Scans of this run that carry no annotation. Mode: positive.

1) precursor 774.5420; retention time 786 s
```text
774.552|100
760.944|1
745.438|2
671.452|2
662.619|2
603.303|5
595.335|2
507.787|1
504.807|3
455.351|2
436.263|2
405.246|2
390.294|5
381.060|2
345.241|1
292.202|9
197.074|2
```

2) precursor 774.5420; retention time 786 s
```text
774.546|100
762.028|2
746.427|2
735.409|2
733.325|3
704.233|2
699.483|3
664.092|5
639.209|2
621.313|4
589.353|3
587.381|3
563.503|3
557.970|8
545.028|3
462.139|3
421.326|3
292.225|2
235.052|4
194.995|3
117.096|4
105.064|2
```

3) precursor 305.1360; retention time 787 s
```text
291.113|59
287.237|52
277.175|50
265.011|59
262.150|52
249.159|78
237.092|48
222.142|85
222.129|43
218.123|100
207.164|52
203.083|85
187.072|85
182.132|89
181.026|50
178.061|43
146.017|43
125.023|46
122.958|78
100.086|43
88.026|65
81.053|57
```

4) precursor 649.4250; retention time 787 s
```text
630.406|57
571.415|39
563.568|48
550.375|54
509.614|33
467.192|46
278.924|100
202.122|67
179.069|37
101.058|39
```

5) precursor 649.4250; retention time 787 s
```text
617.492|100
615.390|39
534.393|37
511.217|41
473.062|43
457.222|65
420.266|45
413.187|43
326.984|43
290.009|69
259.089|43
256.201|45
253.088|57
245.116|37
135.092|51
```

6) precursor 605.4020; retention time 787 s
```text
605.396|100
569.439|6
565.001|7
545.401|6
524.971|6
503.284|8
454.157|7
438.243|8
407.337|10
401.280|7
392.893|7
346.215|6
345.213|6
341.319|8
282.189|6
274.080|8
269.134|7
261.191|17
218.202|6
171.006|10
169.130|7
110.062|6
```

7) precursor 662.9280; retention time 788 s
```text
652.296|34
622.510|37
607.416|76
607.389|100
600.502|42
540.971|68
523.464|31
496.285|36
477.309|47
443.934|47
424.173|51
403.315|37
393.938|34
291.233|75
250.148|32
235.137|39
```

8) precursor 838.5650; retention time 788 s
```text
838.562|100
793.506|4
728.440|6
721.758|4
675.872|5
653.291|5
636.299|5
613.685|4
603.217|4
593.474|5
561.360|5
506.104|5
484.341|4
439.158|4
291.207|6
211.137|4
```

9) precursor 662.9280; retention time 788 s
```text
621.412|51
620.500|47
607.390|51
606.399|92
600.494|45
552.340|100
531.391|43
523.468|39
495.281|49
486.566|45
466.947|53
449.422|53
396.191|49
380.373|59
376.102|39
354.217|45
283.039|49
245.109|43
209.082|73
185.086|41
101.065|47
101.055|39
```

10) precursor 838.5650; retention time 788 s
```text
838.559|100
821.524|10
800.571|15
793.475|8
782.412|5
730.181|6
724.519|15
715.093|6
712.429|5
705.495|7
597.438|8
371.075|6
335.179|6
147.061|6
```

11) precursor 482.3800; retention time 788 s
```text
442.314|21
442.296|10
441.297|100
441.238|2
441.220|4
411.368|2
400.285|2
398.044|1
368.970|2
315.156|2
315.145|1
283.179|1
277.045|2
161.133|6
133.097|5
133.086|1
125.097|1
109.064|1
105.071|1
89.072|1
89.060|6
89.052|1
```

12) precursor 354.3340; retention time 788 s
```text
340.118|9
336.266|16
297.207|10
291.046|9
284.295|100
277.157|19
263.158|11
254.857|9
231.211|9
220.134|10
173.173|11
170.995|16
166.073|9
163.050|9
157.086|9
150.087|9
149.130|11
145.094|19
137.018|12
123.042|23
111.076|21
93.032|9
```

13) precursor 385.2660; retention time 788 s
```text
383.154|69
350.230|56
343.238|87
328.175|46
303.103|69
297.177|46
277.216|49
273.130|74
273.099|54
243.099|54
239.085|46
234.119|46
231.096|77
167.872|59
133.100|100
121.995|62
100.111|49
95.088|51
```

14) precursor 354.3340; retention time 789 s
```text
337.118|87
285.294|52
284.288|100
238.107|45
220.167|57
220.038|57
207.973|60
200.048|68
173.075|45
169.134|45
163.153|45
156.978|45
153.037|50
150.060|85
144.136|50
133.067|60
104.079|45
91.050|95
80.945|60
80.059|48
```

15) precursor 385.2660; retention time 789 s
```text
311.114|60
289.253|42
284.062|44
273.123|89
273.090|44
245.118|53
233.224|40
227.088|87
189.139|100
179.064|40
177.135|47
175.110|40
153.088|44
141.157|53
102.016|56
```

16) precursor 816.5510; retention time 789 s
```text
816.545|100
799.632|10
725.534|5
720.376|6
648.347|13
609.326|6
590.177|5
542.076|6
460.960|7
423.683|7
417.271|10
312.142|5
283.216|9
187.124|5
149.121|5
```

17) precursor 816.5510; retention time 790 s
```text
816.547|100
799.613|7
774.987|5
757.560|6
753.255|5
724.491|6
652.431|8
648.123|4
627.836|4
615.410|4
531.632|5
374.301|4
370.113|4
341.276|4
341.015|7
315.115|5
265.100|5
221.166|5
175.135|5
133.087|8
117.095|4
115.074|6
```

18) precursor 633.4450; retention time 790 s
```text
633.454|100
607.385|6
606.186|8
596.556|6
588.363|6
575.280|5
573.489|8
494.095|5
473.433|6
464.141|5
447.294|6
384.191|5
374.998|6
322.244|5
322.149|5
267.204|6
263.163|10
235.092|5
195.215|7
179.116|7
161.074|6
```

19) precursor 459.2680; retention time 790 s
```text
441.297|2
419.329|7
415.234|3
412.414|4
409.379|2
403.232|4
386.221|7
385.223|100
330.167|6
330.153|5
329.159|37
274.097|3
273.095|11
259.092|2
253.120|2
247.132|2
217.031|2
196.065|2
181.070|2
179.051|4
147.072|3
133.089|4
```

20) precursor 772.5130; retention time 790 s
```text
772.521|100
736.474|4
672.516|5
618.625|4
613.244|5
540.837|5
523.293|5
522.142|4
518.098|5
483.393|4
434.216|4
421.050|5
345.279|6
306.981|15
241.108|4
235.089|5
210.975|4
195.002|4
```

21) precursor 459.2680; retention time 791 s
```text
419.346|2
419.326|3
403.226|4
388.241|3
386.234|11
386.222|16
386.209|6
385.221|100
371.155|3
370.189|2
363.177|2
330.162|7
330.147|2
329.159|37
285.096|2
274.097|6
273.096|12
253.124|3
215.095|2
195.081|2
181.066|3
179.051|2
```

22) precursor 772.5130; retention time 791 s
```text
772.519|100
758.742|5
750.997|9
732.998|6
712.290|6
699.481|4
671.276|11
662.266|4
610.290|6
554.404|7
530.393|5
465.276|5
419.363|4
419.351|5
401.777|9
393.218|4
325.238|5
322.169|4
305.164|6
221.047|5
139.118|6
```

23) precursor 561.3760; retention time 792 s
```text
544.473|49
543.501|59
543.465|66
543.371|59
543.255|85
532.456|46
521.377|59
519.272|49
440.032|54
392.104|81
353.264|51
345.107|49
304.195|49
265.881|46
249.118|68
241.220|100
240.865|85
224.195|54
220.207|44
177.029|51
146.912|44
55.059|54
```

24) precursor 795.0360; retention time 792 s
```text
795.043|100
768.475|7
711.195|5
618.515|5
579.883|4
577.520|6
467.257|4
428.775|4
423.799|8
402.925|4
393.210|4
318.961|4
284.299|7
157.120|4
105.043|12
```

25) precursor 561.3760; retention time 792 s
```text
561.372|100
543.484|27
543.343|22
516.249|27
410.357|20
389.205|20
285.097|19
252.146|28
249.079|26
241.237|26
227.074|35
225.202|19
224.205|48
95.083|19
89.971|19
69.069|24
```

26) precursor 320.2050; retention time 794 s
```text
306.222|14
306.126|27
305.127|21
281.048|100
280.099|29
280.093|14
279.094|32
265.030|82
265.018|24
237.154|15
220.140|32
207.097|18
201.051|16
193.116|15
191.151|16
190.169|47
189.014|13
181.160|14
175.095|17
163.009|14
162.095|19
161.090|34
```

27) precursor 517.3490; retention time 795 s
```text
517.349|100
499.418|33
461.313|17
461.251|15
454.257|75
450.262|46
436.976|28
425.418|35
347.089|40
324.226|15
295.078|20
286.728|18
285.172|16
264.274|21
221.125|15
221.094|23
199.179|17
194.116|17
```

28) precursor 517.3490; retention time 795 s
```text
478.201|53
455.258|100
350.192|59
326.970|65
307.012|79
280.125|68
251.168|56
251.138|76
231.035|62
224.148|100
147.067|68
147.006|76
```

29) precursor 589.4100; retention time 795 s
```text
549.017|21
544.331|20
486.514|20
474.296|20
461.398|34
381.306|26
375.237|22
337.276|20
292.829|20
285.168|100
271.236|21
266.167|27
256.254|22
208.096|22
192.161|20
174.035|26
133.087|20
```

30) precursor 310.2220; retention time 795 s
```text
295.157|95
292.175|60
268.310|53
268.153|65
254.159|91
252.169|46
240.087|98
239.165|46
235.134|88
233.072|53
199.069|100
193.081|46
185.125|100
181.080|49
172.100|51
165.052|46
147.080|60
137.099|67
130.967|65
122.102|49
86.070|56
82.950|67
```

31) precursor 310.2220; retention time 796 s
```text
294.133|49
253.178|54
252.145|54
239.093|49
228.183|100
212.141|49
196.108|49
190.121|65
165.130|51
158.159|92
135.121|100
126.114|51
81.077|81
81.032|51
```

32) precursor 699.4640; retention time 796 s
```text
699.467|100
691.681|6
687.391|6
679.755|4
659.382|6
657.440|4
548.329|4
545.286|4
531.988|5
517.226|18
459.290|5
447.332|6
327.208|6
325.100|4
```

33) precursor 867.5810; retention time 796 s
```text
867.582|100
848.628|5
833.707|8
832.677|5
827.594|5
748.537|5
641.210|6
601.507|6
371.232|7
246.130|22
233.182|9
```

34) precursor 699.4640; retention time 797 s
```text
657.438|34
638.043|36
625.402|51
623.321|34
617.167|36
610.456|36
572.843|53
545.319|40
530.417|38
525.901|40
513.279|34
463.180|68
448.446|38
422.289|100
411.689|75
370.241|36
346.161|42
210.117|57
157.115|34
115.075|74
101.092|36
```

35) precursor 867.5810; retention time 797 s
```text
867.578|100
851.083|5
849.539|5
826.421|5
722.490|8
710.971|5
669.503|5
663.401|5
631.463|11
552.976|5
496.320|6
493.145|6
445.085|6
421.167|7
339.246|5
300.722|5
194.091|5
137.102|5
77.077|11
```

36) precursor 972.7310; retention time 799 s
```text
972.724|100
956.293|3
913.214|3
910.000|4
828.889|3
808.180|3
622.265|4
460.558|3
441.233|3
424.203|3
272.189|4
250.186|3
228.200|4
227.200|26
227.186|5
222.032|3
```

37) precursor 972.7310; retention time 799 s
```text
972.723|100
956.681|3
955.699|2
930.632|5
927.188|4
887.545|3
724.404|3
645.386|3
605.344|3
597.475|2
450.189|10
359.281|9
315.259|2
271.222|2
245.148|2
228.202|5
227.205|11
227.196|22
221.191|6
133.096|2
```

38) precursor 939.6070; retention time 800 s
```text
939.601|100
927.470|3
881.481|7
722.846|3
705.960|4
642.088|3
370.804|4
305.171|7
300.033|4
265.163|4
218.155|3
202.116|6
141.166|8
```

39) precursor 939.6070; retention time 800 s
```text
939.599|100
871.686|7
728.456|7
661.325|11
492.352|14
391.238|7
133.057|7
```

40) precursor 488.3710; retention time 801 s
```text
477.158|4
432.296|4
407.927|4
363.364|6
363.239|6
333.141|4
328.264|25
328.248|5
327.257|100
323.169|3
319.113|6
300.152|4
277.162|4
259.103|4
161.097|4
127.111|19
```

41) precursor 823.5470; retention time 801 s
```text
823.552|100
782.310|4
770.559|3
738.007|3
734.496|3
723.461|3
697.069|4
666.230|3
645.700|3
627.284|4
605.414|4
589.200|3
499.263|3
486.419|5
432.216|3
267.228|3
247.246|5
181.121|5
175.129|4
```

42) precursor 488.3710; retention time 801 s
```text
488.371|45
470.395|2
447.438|2
444.310|2
443.261|3
437.094|2
390.348|3
387.143|2
386.237|3
377.212|2
346.021|3
328.274|2
328.255|15
327.254|100
306.167|3
301.082|5
284.204|2
215.067|3
173.016|5
57.075|2
57.067|5
```

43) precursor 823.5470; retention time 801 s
```text
823.553|100
809.504|4
783.493|8
756.458|7
740.977|4
627.922|6
605.557|5
601.305|5
586.232|5
573.899|15
561.369|7
560.552|4
523.886|6
508.351|6
438.249|9
371.771|7
291.214|4
285.077|4
274.210|4
244.160|5
189.091|5
74.096|4
```

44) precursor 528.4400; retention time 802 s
```text
511.459|45
510.456|100
424.386|4
412.420|4
384.359|3
371.180|4
366.381|3
297.134|4
277.137|3
255.205|3
249.194|4
190.095|11
180.187|3
162.113|9
144.105|9
128.083|4
127.122|3
127.076|4
126.095|14
126.087|12
94.066|7
79.052|4
```

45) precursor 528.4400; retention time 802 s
```text
511.464|8
511.436|13
511.207|4
510.478|24
510.451|100
469.339|4
467.390|6
441.243|7
359.177|5
277.186|4
258.086|6
218.112|4
207.100|9
162.122|5
162.114|6
144.107|4
144.099|19
134.098|21
127.080|7
127.072|4
126.096|9
89.060|5
```

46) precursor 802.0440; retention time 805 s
```text
802.049|100
776.440|11
758.557|5
755.560|5
739.428|4
721.558|5
695.586|8
629.462|5
590.335|6
546.302|5
521.329|4
426.258|5
373.159|6
165.086|6
111.114|5
```

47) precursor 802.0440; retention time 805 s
```text
802.041|100
757.031|7
726.461|5
721.046|6
717.426|4
684.586|5
659.513|5
558.358|4
435.339|4
265.221|4
131.070|4
118.061|6
```

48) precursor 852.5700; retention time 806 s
```text
852.568|100
836.421|5
812.316|6
750.994|5
716.415|6
675.488|11
655.434|8
650.449|5
579.556|5
430.092|6
325.234|5
280.100|7
```

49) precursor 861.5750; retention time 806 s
```text
861.567|100
843.597|4
825.570|4
745.495|4
685.362|4
571.437|5
564.518|4
557.294|4
505.370|5
442.314|8
273.194|4
```

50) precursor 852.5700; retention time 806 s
```text
852.566|100
835.049|6
808.672|6
752.460|8
667.474|6
666.449|5
617.664|6
592.366|6
558.461|5
554.695|6
491.398|6
445.110|5
369.320|5
291.191|10
139.915|5
```

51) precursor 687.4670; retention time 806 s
```text
669.432|59
660.389|44
627.513|56
557.368|95
515.373|66
515.357|68
503.316|46
458.312|100
432.099|76
431.180|78
416.326|61
413.323|98
405.224|49
344.404|51
332.294|68
274.111|46
211.210|54
161.127|46
157.097|49
135.083|66
134.092|51
59.059|49
```

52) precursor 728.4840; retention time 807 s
```text
728.492|100
712.449|2
712.119|2
710.339|2
687.446|2
676.543|2
674.325|2
501.105|2
501.071|4
460.942|2
417.284|2
406.120|2
399.058|2
337.128|2
281.130|2
279.302|2
251.229|3
237.166|2
159.147|4
101.056|2
97.100|2
89.062|3
```

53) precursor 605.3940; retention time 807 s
```text
563.123|29
558.453|32
544.551|56
503.324|100
489.500|28
430.172|32
341.322|28
335.181|28
239.147|32
225.191|32
171.080|31
107.081|26
```

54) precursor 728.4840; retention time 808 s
```text
728.489|100
664.425|2
648.496|3
596.455|2
594.603|4
562.528|3
551.492|2
489.056|2
455.383|3
448.391|2
329.228|4
275.180|2
234.126|2
220.189|3
137.163|2
```

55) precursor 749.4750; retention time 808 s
```text
749.485|100
710.676|7
608.453|15
579.295|8
519.335|7
424.337|7
339.185|7
155.175|7
```

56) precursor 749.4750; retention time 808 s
```text
749.482|100
718.474|4
713.538|4
709.339|5
703.437|4
689.316|6
687.362|4
649.375|4
537.490|12
531.366|4
505.343|8
479.294|4
453.393|4
429.276|4
312.301|4
275.074|4
117.095|6
96.922|4
```

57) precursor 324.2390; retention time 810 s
```text
309.160|34
284.297|34
284.047|33
283.047|100
280.107|49
279.194|34
279.161|31
268.979|30
267.002|57
266.194|39
264.268|37
261.134|49
253.118|36
253.101|96
240.098|54
235.130|57
228.176|28
226.170|31
175.113|45
153.102|99
105.078|49
79.055|28
```

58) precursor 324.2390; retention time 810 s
```text
284.276|49
280.212|34
267.178|46
267.123|41
267.111|46
267.025|63
267.010|93
266.098|32
265.025|34
238.162|39
210.124|34
190.149|41
183.107|44
177.043|31
169.094|34
135.049|54
119.086|39
94.075|100
91.046|34
76.090|36
73.029|34
67.051|36
```

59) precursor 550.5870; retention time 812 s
```text
550.580|56
534.109|64
532.432|54
517.330|54
508.453|54
495.266|72
371.255|82
364.360|64
355.080|46
313.286|51
299.176|72
290.161|100
282.282|51
277.256|64
207.135|46
170.114|46
```

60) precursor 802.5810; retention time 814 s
```text
785.574|75
746.569|68
722.535|71
679.474|64
678.474|68
677.500|79
677.478|75
664.552|93
588.406|68
573.976|100
570.228|75
507.299|68
487.344|79
445.331|86
441.253|75
436.327|89
415.031|79
409.368|64
233.199|64
233.168|64
220.186|89
```

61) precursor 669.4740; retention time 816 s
```text
631.332|22
611.512|21
557.532|24
554.774|100
431.250|27
361.840|28
283.262|20
223.127|20
215.073|26
207.178|22
117.961|20
```

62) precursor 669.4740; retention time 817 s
```text
658.586|100
629.306|95
510.234|86
493.437|82
465.418|100
441.352|100
281.277|91
175.103|82
```

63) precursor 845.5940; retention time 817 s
```text
845.594|100
819.235|5
814.354|5
809.740|5
809.533|5
767.804|5
744.452|5
721.482|5
684.415|6
633.341|8
594.383|9
540.308|5
491.452|5
488.342|6
487.344|7
481.239|5
453.322|5
433.259|5
431.252|5
372.230|6
326.218|6
252.184|6
```

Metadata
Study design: Root exudates of about 19 cover crop species were profiled by untapped LC-MS/MS in data-dependent acquisition mode. Each species has about three replicates, alongside pooled QC and blank samples. The design supports comparing exudate profiles between species.
Sample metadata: run type: blank
Dataset: CoverCrop RootExudates LCMS/MS DDA
Tags: cover crops
MassIVE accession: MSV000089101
